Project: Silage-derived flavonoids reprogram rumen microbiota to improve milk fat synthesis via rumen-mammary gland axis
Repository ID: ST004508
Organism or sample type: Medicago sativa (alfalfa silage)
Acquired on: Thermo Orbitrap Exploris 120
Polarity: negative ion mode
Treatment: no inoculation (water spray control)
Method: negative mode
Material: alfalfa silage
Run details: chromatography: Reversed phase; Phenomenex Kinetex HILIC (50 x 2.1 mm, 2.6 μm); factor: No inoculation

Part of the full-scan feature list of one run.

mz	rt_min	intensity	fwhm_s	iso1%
955.492	4.00	4.2e6	4	52
227.070	4.00	3.9e6	3	-
678.395	4.00	2.7e6	3	85
313.164	4.00	2.4e6	3	-
421.258	4.00	1.6e6	3	-
377.208	4.00	1.2e6	4	-
853.457	4.00	1.0e6	6	63
333.168	4.00	1.0e6	3	-
227.164	4.00	6.3e6	3	14
695.434	4.00	4.9e6	3	46
549.378	4.00	3.3e6	4	42
73.937	4.00	1.9e6	3	-
303.086	4.00	1.4e6	3	-
917.635	4.00	1.2e6	2	54
421.116	4.00	1.1e6	5	-
981.601	4.00	9.3e5	2	97
811.445	4.01	6.9e6	5	47
287.164	4.01	2.4e6	4	-
391.243	4.01	1.6e6	6	-
569.404	4.01	1.6e6	5	39
498.245	4.01	1.5e6	6	51
545.361	4.01	1.5e6	4	-
330.174	4.01	1.2e6	4	-
684.377	4.01	9.6e5	3	65
572.379	4.01	9.2e5	3	-
634.388	4.02	4.5e6	3	85
751.388	4.02	3.7e6	6	43
259.190	4.02	1.6e6	6	-
913.601	4.02	1.4e6	2	62
459.185	4.02	9.3e5	4	-
794.427	4.02	9.3e5	3	102
343.166	4.02	6.5e6	3	20
364.224	4.02	3.7e6	7	19
550.250	4.02	3.4e6	5	61
387.237	4.02	2.9e6	3	22
370.186	4.02	2.2e6	3	-
407.219	4.02	1.1e6	4	-
707.882	4.02	1.0e6	3	-
73.709	4.02	9.6e5	4	-
371.242	4.03	7.4e6	5	22
536.253	4.03	7.2e6	4	56
388.269	4.03	4.4e6	7	-
423.274	4.03	2.8e6	3	25
299.185	4.03	2.0e6	3	-
449.253	4.03	1.5e6	6	-
475.225	4.03	1.4e6	5	57
461.111	4.03	1.4e6	5	-
419.275	4.03	9.7e5	3	-
338.172	4.03	9.3e5	4	-
340.211	4.03	7.2e6	4	20
491.219	4.03	7.2e6	5	51
367.105	4.03	4.9e6	6	16
295.024	4.03	3.0e6	3	-
299.149	4.03	9.5e5	3	-
239.164	4.04	5.4e6	5	17
269.138	4.04	1.2e6	4	-
489.266	4.04	9.5e5	2	-
326.232	4.05	4.7e6	3	-
809.431	4.05	4.5e6	5	51
442.317	4.05	3.1e6	6	-
187.133	4.05	2.5e6	3	-
295.190	4.05	1.7e6	5	-
460.233	4.05	1.1e6	4	-
389.272	4.05	1.0e6	8	-
317.175	4.05	9.1e5	2	-
557.237	4.05	1.5e6	3	47
783.451	4.05	1.4e6	4	51
400.305	4.05	1.4e6	3	-
627.307	4.05	1.2e6	2	-
297.206	4.06	5.1e6	3	18
394.242	4.06	1.2e6	3	-
285.170	4.06	1.1e6	7	-
273.076	4.07	5.4e6	5	16
245.081	4.07	2.1e6	3	-
257.081	4.07	1.8e6	3	-
527.230	4.07	1.1e6	5	63
427.232	4.07	3.1e6	4	44
939.455	4.07	3.1e6	4	56
441.303	4.07	3.0e6	4	-
343.247	4.07	1.6e6	8	-
517.316	4.07	1.3e6	3	-
243.159	4.07	1.3e6	3	-
669.419	4.07	9.1e5	9	-
211.133	4.08	4.4e6	3	11
141.016	4.08	2.7e6	26	-
185.117	4.08	2.2e6	5	-
408.178	4.09	1.5e6	7	-
779.439	4.09	1.4e6	2	121
72.156	4.09	9.2e5	4	-
709.450	4.09	6.4e6	3	41
404.263	4.09	3.5e6	4	25
143.107	4.09	3.4e6	3	-
75.494	4.09	2.3e6	2	-
407.238	4.09	2.1e6	3	20
418.191	4.09	1.8e6	5	-
809.932	4.09	1.0e6	3	-
269.081	4.10	6.3e6	4	16
355.247	4.10	5.8e6	10	21
342.227	4.10	5.3e6	3	17
380.219	4.10	4.6e6	3	-
374.196	4.10	4.5e6	4	22
370.258	4.10	4.1e6	3	20
794.443	4.10	3.6e6	3	101
360.217	4.10	3.3e6	3	23
381.159	4.10	3.0e6	7	20
929.633	4.10	2.5e6	3	60
487.196	4.10	2.4e6	3	26
533.383	4.10	2.3e6	3	34
346.214	4.10	2.2e6	3	21
121.029	4.10	2.1e6	24	-
476.300	4.10	1.6e6	4	33
382.216	4.10	1.3e6	3	-
599.296	4.10	1.2e6	11	-
709.414	4.10	1.2e6	3	41
581.286	4.10	1.1e6	5	-
661.357	4.11	4.6e6	5	-
403.269	4.11	3.4e6	4	-
706.409	4.11	2.1e6	3	82
273.170	4.11	1.6e6	4	-
376.305	4.11	1.3e6	4	-
333.133	4.11	1.2e6	6	-
419.275	4.11	1.1e6	3	-
392.256	4.11	2.2e6	3	26
881.433	4.11	1.8e6	4	85
695.399	4.11	1.7e6	4	44
542.272	4.12	2.7e6	5	60
728.405	4.12	2.2e6	3	74
969.968	4.12	1.9e6	4	30
969.466	4.13	6.8e6	4	53
468.325	4.13	5.1e6	4	32
311.212	4.13	2.6e6	3	-
447.237	4.13	2.2e6	6	23
72.603	4.13	2.0e6	2	-
362.209	4.13	1.2e6	11	-
309.224	4.13	1.2e6	4	-
155.107	4.13	1.1e6	3	-
793.398	4.13	7.5e6	4	43
195.138	4.13	5.5e6	3	17
662.359	4.13	2.8e6	5	-
386.253	4.13	2.7e6	6	-
381.226	4.13	2.7e6	6	-
349.213	4.13	2.1e6	5	-
571.339	4.13	1.7e6	3	31
598.357	4.13	1.2e6	3	-
721.416	4.13	1.1e6	2	72
662.858	4.13	9.9e5	2	-
640.370	4.13	9.2e5	2	-
474.284	4.14	6.8e6	4	32
249.148	4.14	5.2e6	3	16
505.235	4.14	3.1e6	5	60
896.438	4.14	1.9e6	3	89
1013.491	4.14	1.5e6	5	47
335.221	4.14	1.3e6	5	-
808.906	4.14	9.4e5	3	-
391.224	4.14	4.9e6	4	-
72.604	4.14	4.6e6	1	-
377.208	4.14	3.3e6	3	20
255.232	4.14	3.3e6	126	-
425.289	4.14	1.9e6	4	-
299.185	4.14	1.7e6	4	-
473.216	4.14	1.4e6	3	-
483.240	4.14	1.3e6	5	52
341.151	4.14	1.1e6	3	-
655.878	4.14	9.2e5	2	-
489.357	4.15	4.1e6	5	36
376.211	4.15	3.2e6	3	-
241.180	4.15	2.2e6	4	-
372.230	4.15	1.7e6	5	-
589.330	4.15	1.3e6	3	54
395.136	4.15	1.2e6	5	-
725.445	4.15	1.2e6	4	49
309.169	4.15	1.1e6	6	-
499.754	4.15	9.6e5	8	-
529.365	4.16	6.5e6	3	33
295.190	4.16	3.4e6	3	23
556.383	4.16	3.1e6	3	30
267.159	4.16	2.9e6	4	17
72.715	4.16	1.9e6	4	-
351.229	4.16	1.6e6	2	-
583.419	4.16	1.5e6	3	35
808.404	4.16	1.3e6	2	-
167.107	4.16	1.0e6	3	-
591.388	4.16	5.7e6	5	40
474.248	4.16	2.5e6	4	-
439.268	4.16	1.4e6	4	-
354.226	4.16	1.1e6	3	-
1043.502	4.17	7.6e6	6	56
823.910	4.17	2.1e6	3	28
135.008	4.17	1.6e6	3	-
803.601	4.17	1.5e6	4	56
779.401	4.17	9.5e5	4	86
236.104	4.18	4.2e6	3	-
412.204	4.18	4.1e6	4	25
498.245	4.18	3.4e6	6	-
221.154	4.18	3.0e6	3	-
691.403	4.18	2.5e6	6	-
253.143	4.18	2.2e6	3	-
329.151	4.18	2.1e6	3	-
499.252	4.18	1.9e6	9	-
453.178	4.18	1.6e6	8	-
396.274	4.18	1.0e6	6	-
603.388	4.18	2.3e6	3	43
508.232	4.18	1.9e6	3	29
513.231	4.18	1.8e6	6	52
271.190	4.18	1.6e6	5	-
641.402	4.18	1.4e6	4	41
233.154	4.18	1.3e6	4	-
421.219	4.18	1.2e6	6	-
323.687	4.18	1.2e6	5	-
357.121	4.18	1.0e6	6	-
391.208	4.19	3.0e6	6	23
372.201	4.19	2.1e6	9	-
283.041	4.19	2.1e6	5	-
1027.468	4.19	1.8e6	5	54
209.154	4.19	1.7e6	3	-
355.211	4.19	1.7e6	8	-
273.206	4.19	1.5e6	5	-
413.253	4.19	1.3e6	18	-
223.169	4.19	1.2e6	4	-
367.164	4.19	1.1e6	6	-
427.126	4.19	9.7e5	5	-
346.213	4.19	9.4e5	3	-
520.240	4.19	5.9e6	6	65
605.403	4.19	2.2e6	2	44
367.193	4.19	1.1e6	5	-
619.419	4.20	7.0e6	4	44
1057.481	4.20	6.7e6	5	63
735.393	4.20	6.5e6	5	54
339.180	4.20	3.4e6	6	17
345.198	4.20	3.0e6	6	49
693.346	4.20	2.9e6	5	41
323.221	4.20	1.6e6	5	-
692.407	4.20	1.2e6	5	-
552.397	4.20	1.1e6	5	-
961.620	4.20	1.1e6	3	46
463.090	4.20	1.0e6	5	-
635.297	4.20	1.0e6	6	-
420.274	4.20	9.1e5	10	-
457.188	4.21	5.4e6	5	25
374.216	4.21	5.0e6	4	17
449.253	4.21	4.8e6	3	26
643.417	4.21	1.9e6	4	33
351.215	4.21	1.6e6	11	37
865.419	4.21	1.3e6	5	53
369.180	4.21	1.2e6	4	-
423.235	4.21	1.1e6	4	-
383.174	4.21	9.9e5	8	-
623.450	4.21	6.3e6	3	39
197.117	4.21	1.9e6	5	-
498.747	4.21	1.9e6	6	-
645.432	4.21	1.1e6	4	65
456.161	4.21	1.1e6	6	-
650.397	4.22	4.8e6	5	-
357.263	4.22	3.0e6	4	18
383.242	4.22	2.5e6	5	20
635.414	4.22	1.9e6	3	-
411.237	4.22	1.5e6	6	-
165.128	4.22	1.3e6	3	-
299.222	4.22	1.1e6	3	-
631.325	4.23	1.6e6	6	40
235.096	4.23	1.4e6	5	-
257.175	4.23	1.0e6	3	-
609.245	4.23	9.5e5	10	-
533.383	4.23	5.9e6	3	36
455.157	4.23	5.1e6	6	-
361.177	4.23	1.9e6	4	-
269.175	4.23	1.9e6	3	-
895.432	4.23	1.2e6	6	49
197.096	4.24	3.7e6	3	17
265.180	4.24	1.3e6	5	-
308.222	4.25	6.2e6	3	-
344.198	4.25	4.6e6	2	-
527.349	4.25	3.4e6	5	39
393.240	4.25	2.3e6	4	28
353.231	4.25	2.0e6	10	-
371.217	4.25	2.0e6	3	-
72.379	4.25	1.7e6	2	-
617.403	4.25	1.7e6	2	-
293.211	4.25	1.7e6	9	26
368.242	4.25	1.3e6	4	-
346.196	4.25	1.2e6	2	-
211.169	4.25	1.2e6	2	-
476.250	4.25	1.1e6	4	-
345.169	4.25	7.0e6	2	25
209.117	4.25	6.1e6	3	13
343.166	4.25	5.7e6	3	20
289.180	4.25	4.4e6	5	21
491.256	4.25	4.2e6	4	47
425.216	4.25	3.2e6	6	42
551.393	4.25	2.8e6	5	-
241.180	4.25	2.4e6	3	-
554.368	4.25	2.2e6	3	33
408.274	4.25	1.5e6	6	-
397.221	4.25	1.2e6	2	-
615.388	4.25	1.1e6	2	-
341.268	4.25	1.0e6	4	-
723.430	4.25	9.7e5	4	44
427.268	4.25	9.5e5	6	-
389.193	4.25	9.2e5	2	-
243.195	4.25	9.1e5	4	-
339.216	4.26	6.7e6	4	18
953.469	4.26	2.8e6	5	62
410.290	4.26	1.7e6	4	27
370.185	4.26	1.6e6	4	-
1027.513	4.26	1.4e6	4	63
513.252	4.26	1.1e6	4	73
397.258	4.27	4.9e6	4	24
372.274	4.27	2.7e6	5	28
374.290	4.27	2.5e6	3	-
983.520	4.27	1.4e6	4	-
393.154	4.27	1.2e6	6	-
187.133	4.27	1.1e6	3	-
350.245	4.27	9.9e5	4	-
460.253	4.27	9.5e5	2	-
559.362	4.27	4.3e6	3	37
485.325	4.27	3.9e6	3	31
72.380	4.27	3.2e6	3	-
515.373	4.27	2.3e6	3	35
101.278	4.27	1.7e6	2	-
969.506	4.27	1.7e6	3	99
425.147	4.27	1.5e6	6	-
72.491	4.27	1.1e6	3	-
445.279	4.27	9.9e5	6	-
714.404	4.28	1.2e6	3	-
469.079	4.29	6.5e6	5	23
984.511	4.29	2.3e6	3	93
909.482	4.29	2.0e6	4	53
962.514	4.29	1.1e6	3	92
506.261	4.29	5.4e6	4	50
424.208	4.29	4.1e6	4	52
893.414	4.29	2.9e6	3	45
807.414	4.29	2.3e6	4	-
808.419	4.29	2.0e6	4	-
104.724	4.29	2.0e6	2	-
1013.530	4.29	1.7e6	3	55
418.243	4.29	1.1e6	3	-
337.666	4.29	1.1e6	5	-
975.473	4.29	1.0e6	3	-
351.229	4.30	5.7e6	4	20
786.427	4.30	5.1e6	3	87
101.279	4.30	4.0e6	3	-
927.492	4.30	2.9e6	5	52
941.457	4.30	2.3e6	1	-
974.493	4.30	2.2e6	4	-
278.915	4.30	1.8e6	5	-
101.390	4.30	1.8e6	4	-
378.248	4.30	1.4e6	3	-
956.489	4.30	9.6e5	5	-
675.336	4.30	2.0e6	4	37
375.164	4.30	1.8e6	4	-
313.228	4.30	1.1e6	1	-
999.511	4.30	9.3e5	10	-
293.175	4.31	4.4e6	3	17
978.019	4.31	4.0e6	5	28
337.164	4.31	3.0e6	5	-
297.133	4.31	1.6e6	4	-
423.070	4.31	1.5e6	7	25
587.308	4.31	1.0e6	5	-
407.172	4.32	2.3e6	10	-
529.229	4.32	1.4e6	5	35
971.478	4.32	1.3e6	4	46
1006.512	4.32	1.2e6	8	-
808.923	4.32	9.5e5	3	-
1042.998	4.32	9.2e5	3	-
1043.495	4.32	2.9e6	10	41
267.159	4.32	2.8e6	3	16
447.237	4.32	2.6e6	8	25
559.277	4.32	2.1e6	6	34
435.034	4.32	1.7e6	5	-
279.195	4.33	5.1e6	4	19
1031.543	4.33	5.0e6	7	55
1002.533	4.33	2.8e6	7	-
301.201	4.33	1.1e6	4	-
1004.502	4.34	4.7e6	8	57
236.095	4.34	2.2e6	5	-
431.242	4.34	2.0e6	3	31
108.611	4.34	1.1e6	7	-
629.497	4.34	1.0e6	3	-
811.446	4.34	1.0e6	8	57
282.076	4.34	4.9e6	5	19
255.195	4.34	1.6e6	7	-
591.253	4.34	1.6e6	6	27
625.465	4.34	1.2e6	5	40
349.128	4.34	1.2e6	6	-
627.481	4.34	1.1e6	6	-
104.725	4.35	5.9e6	7	-
1001.529	4.35	5.1e6	7	-
942.462	4.35	3.0e6	7	-
409.198	4.35	2.7e6	6	21
104.836	4.35	1.7e6	7	-
211.133	4.35	1.3e6	3	-
1013.488	4.35	1.3e6	9	-
583.277	4.35	1.1e6	7	45
328.220	4.35	1.0e6	6	-
496.253	4.35	9.4e5	3	-
599.178	4.35	9.3e5	5	-
1003.535	4.35	9.2e5	7	-
585.293	4.36	2.7e6	11	32
506.242	4.36	2.7e6	8	-
104.611	4.36	1.6e6	9	-
